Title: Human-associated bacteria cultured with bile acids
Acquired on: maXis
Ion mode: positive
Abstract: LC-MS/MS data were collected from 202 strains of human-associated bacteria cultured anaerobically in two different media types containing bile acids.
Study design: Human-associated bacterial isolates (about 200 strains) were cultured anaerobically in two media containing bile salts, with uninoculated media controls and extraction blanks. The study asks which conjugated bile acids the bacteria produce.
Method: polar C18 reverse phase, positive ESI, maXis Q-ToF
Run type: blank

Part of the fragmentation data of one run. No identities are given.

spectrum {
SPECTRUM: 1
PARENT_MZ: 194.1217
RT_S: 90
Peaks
96.9414; 81
98.0534; 77
107.0493; 795
114.9671; 81
127.1083; 73
131.9194; 73
135.0450; 1000
136.9279; 101
138.8980; 88
151.0697; 84
152.9589; 66
180.8849; 71
190.9539; 81
194.1196; 118
}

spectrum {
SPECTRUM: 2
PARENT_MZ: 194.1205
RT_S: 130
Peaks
81.9324; 97
84.9573; 93
107.0490; 905
108.0531; 77
116.9675; 89
130.0681; 87
131.9293; 89
135.0439; 1000
136.0476; 153
151.9370; 91
168.9262; 91
178.9241; 188
179.9670; 79
194.1184; 97
}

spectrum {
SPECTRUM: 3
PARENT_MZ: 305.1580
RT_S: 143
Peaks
84.0472; 112
84.9605; 186
97.9659; 93
103.0567; 66
117.0763; 106
138.9808; 72
184.9410; 72
199.0063; 99
215.8985; 72
222.9433; 93
238.8857; 72
254.8809; 106
258.8548; 99
305.1591; 1000
}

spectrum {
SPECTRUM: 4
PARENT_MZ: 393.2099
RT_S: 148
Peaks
136.9510; 68
186.1263; 68
215.1073; 60
220.9460; 63
236.0126; 67
247.0834; 60
270.9763; 105
286.9101; 75
298.1144; 65
304.3548; 92
331.2163; 78
341.8398; 68
352.8999; 82
393.2072; 1000
}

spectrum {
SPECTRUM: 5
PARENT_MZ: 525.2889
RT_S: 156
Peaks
77.0430; 50
86.0999; 57
97.0268; 52
175.9366; 65
202.9988; 49
220.0937; 58
229.9741; 55
251.0688; 53
274.8981; 52
311.8300; 51
333.9806; 57
373.1552; 56
401.4509; 61
525.2910; 1000
}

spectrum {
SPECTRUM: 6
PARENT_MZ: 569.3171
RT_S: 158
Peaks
185.0548; 92
187.1080; 89
281.1138; 67
283.0109; 78
283.8246; 85
305.9539; 87
378.8473; 101
392.8701; 98
413.2647; 98
421.8788; 83
470.8116; 94
475.7806; 81
507.9516; 67
569.3127; 1000
}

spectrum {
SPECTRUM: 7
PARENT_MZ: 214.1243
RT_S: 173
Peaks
84.9605; 275
102.9717; 140
110.0623; 72
130.9972; 92
131.9319; 64
136.9665; 88
157.0889; 136
158.9253; 72
167.0017; 74
172.0702; 66
186.0919; 1000
187.0969; 110
187.9303; 42
214.1214; 204
}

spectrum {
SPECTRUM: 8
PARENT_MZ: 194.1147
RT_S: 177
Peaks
94.0255; 81
98.0597; 105
107.0498; 740
108.0550; 226
118.9097; 91
129.0328; 81
135.0037; 89
135.0444; 1000
151.9426; 103
161.0830; 113
162.0743; 91
170.0342; 77
185.9345; 79
188.0052; 61
}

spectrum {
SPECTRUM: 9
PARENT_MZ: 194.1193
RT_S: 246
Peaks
77.0407; 64
96.9951; 75
98.0558; 127
107.0483; 379
116.9966; 64
117.0150; 99
135.0441; 1000
136.0463; 78
140.9557; 61
152.9461; 67
170.9137; 53
172.9538; 57
179.0549; 57
180.9021; 66
}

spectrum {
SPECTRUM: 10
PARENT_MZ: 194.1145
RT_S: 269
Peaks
81.0693; 82
90.9073; 67
107.0483; 708
135.0458; 1000
136.0420; 108
162.0759; 69
163.1189; 82
167.0327; 56
167.0518; 73
181.9726; 73
}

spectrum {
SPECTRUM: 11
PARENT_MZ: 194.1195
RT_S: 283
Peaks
93.0716; 55
103.0352; 52
105.0669; 40
107.0496; 543
108.9574; 46
135.0445; 1000
136.0456; 175
138.9855; 59
146.8238; 32
147.0470; 55
149.1038; 34
161.1585; 31
175.0431; 49
190.9683; 50
}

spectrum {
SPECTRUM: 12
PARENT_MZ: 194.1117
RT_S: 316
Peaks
105.0126; 83
107.0495; 780
113.9424; 100
114.0286; 51
124.1108; 81
132.9708; 76
134.9709; 70
135.0446; 1000
135.9425; 68
136.0457; 68
158.0291; 72
162.9750; 108
163.0069; 72
}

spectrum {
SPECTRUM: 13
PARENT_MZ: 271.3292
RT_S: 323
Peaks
97.9968; 46
102.1267; 161
116.9847; 61
135.9449; 45
176.9378; 53
184.2078; 230
186.1806; 72
186.2227; 1000
187.2227; 131
189.8909; 56
214.2504; 50
214.9471; 74
225.0890; 42
268.9699; 53
}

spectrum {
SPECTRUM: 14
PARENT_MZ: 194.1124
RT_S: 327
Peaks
84.9589; 56
97.9916; 80
105.0721; 95
107.0489; 500
108.9130; 45
109.0527; 58
113.9424; 45
116.9725; 53
121.9366; 45
123.0666; 53
135.0438; 1000
136.0474; 113
143.0340; 46
167.0710; 86
}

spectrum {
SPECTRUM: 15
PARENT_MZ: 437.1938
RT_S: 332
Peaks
86.0974; 66
115.9548; 73
140.9452; 63
196.8977; 44
209.0106; 58
224.9680; 36
288.8814; 60
303.1264; 161
317.8554; 44
330.9659; 51
336.9561; 47
385.8112; 47
437.1948; 1000
}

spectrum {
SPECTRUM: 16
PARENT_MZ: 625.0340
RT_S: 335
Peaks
393.9709; 21
413.9783; 23
455.9914; 21
475.9941; 34
477.9918; 50
540.0043; 154
541.0088; 26
558.0197; 59
622.0278; 1000
623.0333; 193
}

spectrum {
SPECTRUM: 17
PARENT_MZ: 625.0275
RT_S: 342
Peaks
393.9709; 42
413.9740; 25
455.9888; 29
475.9875; 33
477.9884; 68
540.0071; 169
541.0020; 25
558.0115; 34
622.0292; 1000
623.0306; 136
}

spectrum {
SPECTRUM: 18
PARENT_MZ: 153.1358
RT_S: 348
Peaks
92.8998; 47
123.0463; 136
125.1073; 87
125.9393; 75
136.0842; 119
153.1391; 1000
}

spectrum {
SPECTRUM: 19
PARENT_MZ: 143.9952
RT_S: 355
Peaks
76.9298; 54
78.9987; 85
83.9282; 85
84.9600; 1000
97.0055; 96
97.9723; 72
99.0043; 63
104.0510; 59
116.0508; 54
116.9694; 99
118.0642; 62
121.9668; 68
122.0201; 154
124.0169; 164
}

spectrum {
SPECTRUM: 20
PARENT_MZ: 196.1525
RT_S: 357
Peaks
84.9620; 90
96.0809; 113
100.9362; 130
107.0491; 1000
108.0549; 116
124.1154; 97
135.0429; 713
138.0089; 67
139.0342; 95
173.9140; 76
177.0280; 60
178.9784; 83
187.0980; 60
193.0288; 49
}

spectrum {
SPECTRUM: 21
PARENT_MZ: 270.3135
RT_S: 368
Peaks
83.0879; 98
95.0864; 87
144.0934; 80
156.0601; 80
178.9368; 89
179.9498; 103
184.2063; 204
186.2233; 428
187.2199; 98
194.1967; 92
206.0526; 128
206.8687; 89
222.0526; 85
270.3164; 1000
}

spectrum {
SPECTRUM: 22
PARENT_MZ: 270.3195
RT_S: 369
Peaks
135.0430; 284
180.9281; 314
186.2204; 1000
191.9219; 418
203.0385; 298
207.1242; 216
244.0072; 239
250.9325; 276
263.0948; 291
267.1062; 321
}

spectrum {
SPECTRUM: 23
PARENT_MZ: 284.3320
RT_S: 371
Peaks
105.0732; 61
163.9868; 39
183.0322; 115
198.2236; 73
213.0560; 99
216.0966; 69
219.8705; 63
230.1841; 39
262.9234; 69
268.8505; 65
284.3340; 1000
}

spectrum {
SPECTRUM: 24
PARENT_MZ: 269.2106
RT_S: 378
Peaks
85.1003; 655
104.9457; 483
122.0336; 948
135.1166; 345
136.9328; 707
136.9566; 345
176.9061; 621
186.2216; 1000
202.9589; 552
210.8876; 569
218.0517; 741
231.0757; 621
}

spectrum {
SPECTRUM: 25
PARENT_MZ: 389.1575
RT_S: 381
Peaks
91.0533; 354
184.8880; 170
211.0243; 476
212.0297; 227
229.0369; 438
231.0289; 172
247.0427; 1000
248.0458; 268
269.0438; 146
287.0556; 690
288.0604; 132
305.0652; 507
306.0669; 225
323.0767; 403
}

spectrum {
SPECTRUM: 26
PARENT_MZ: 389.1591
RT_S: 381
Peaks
91.0538; 350
97.0683; 60
211.0242; 796
213.0271; 68
229.0365; 598
247.0453; 1000
248.0424; 185
250.0496; 61
269.0498; 85
287.0543; 382
305.0655; 298
306.0442; 99
323.0825; 469
324.0792; 94
}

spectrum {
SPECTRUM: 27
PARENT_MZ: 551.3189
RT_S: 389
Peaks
80.9454; 81
90.9780; 210
128.9558; 81
140.0695; 89
158.9633; 85
164.9071; 67
184.8951; 119
192.9447; 99
230.9956; 93
280.9021; 81
301.1071; 77
344.9343; 69
349.1857; 75
551.3191; 1000
}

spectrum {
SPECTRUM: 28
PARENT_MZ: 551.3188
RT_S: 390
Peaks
90.9780; 98
121.0340; 93
124.9960; 110
128.9559; 95
184.0705; 93
184.8733; 88
236.9010; 122
236.9302; 117
278.9577; 178
282.9003; 130
301.8799; 98
506.8685; 100
549.3493; 105
551.3154; 1000
}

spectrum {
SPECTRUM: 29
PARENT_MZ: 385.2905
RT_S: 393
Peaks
141.1253; 59
159.9423; 71
167.0563; 149
207.0320; 273
209.0158; 107
212.0098; 55
223.0646; 375
225.0427; 1000
267.0017; 52
281.0532; 224
283.0289; 109
299.0611; 479
383.2727; 58
385.2917; 851
}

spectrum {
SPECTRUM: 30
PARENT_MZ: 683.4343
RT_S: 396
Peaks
104.1087; 45
109.0266; 53
195.0657; 48
200.9550; 45
216.9229; 103
218.9197; 52
226.9499; 46
252.8769; 51
361.1703; 46
527.2071; 44
546.3518; 94
598.8571; 54
641.3543; 47
683.4332; 1000
}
